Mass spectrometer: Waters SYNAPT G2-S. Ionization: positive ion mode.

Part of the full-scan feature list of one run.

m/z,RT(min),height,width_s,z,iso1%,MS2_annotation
268.2628,12.06,1.9e5,17,-,-,
492.3065,12.06,3.0e4,21,-,-,
536.3323,12.06,2.2e4,25,-,-,
397.1608,12.06,1.7e4,42,1,36,
369.2772,12.06,1.1e4,21,-,-,
385.2332,12.13,9.8e4,12,-,-,
422.3241,12.13,3.4e4,12,1,32,
327.2308,12.13,2.7e4,12,-,-,
304.2991,12.13,2.4e4,17,-,-,
345.2407,12.13,1.3e4,12,-,-,
383.2174,12.13,1.1e4,17,-,-,
476.2766,12.21,4.5e4,17,-,-,
540.3032,12.21,3.9e4,17,-,-,
542.3216,12.27,6.8e5,17,1,28,LPC 20:5; C28H48NO7P [M+H]+
564.3034,12.27,2.0e5,17,1,29,
518.3209,12.27,1.4e5,17,-,-,
361.2340,12.27,1.6e4,17,-,-,
299.1994,12.27,9.5e3,21,-,-,
457.3288,12.27,8.6e3,30,-,-,
317.2101,12.27,8.4e3,17,-,-,
688.3422,12.36,3.2e5,30,-,-,
516.3037,12.36,1.9e5,16,1,24,
457.2307,12.36,2.8e4,16,-,-,
383.3291,12.36,1.3e4,16,-,-,
764.5167,12.36,1.1e4,35,-,-,
293.2099,12.36,9.5e3,25,-,-,
494.3220,12.42,1.4e6,12,1,23,
385.2723,12.42,5.6e5,12,1,23,
527.2940,12.48,1.3e6,21,-,-,
544.3376,12.56,5.0e6,12,1,31,LPC 20:4; C28H50NO7P [M+H]+
502.3270,12.56,4.4e5,16,-,-,
284.3304,12.56,3.1e5,14,-,-,
542.3192,12.56,3.0e5,17,1,26,
104.1073,12.56,2.1e5,17,-,-,
566.3191,12.56,1.2e5,17,1,30,
478.2911,12.56,1.0e5,21,1,24,
502.2904,12.56,9.7e4,17,1,27,
748.5374,12.56,7.1e4,14,1,38,
483.2466,12.56,5.0e4,17,-,-,
792.5635,12.56,4.0e4,17,-,-,
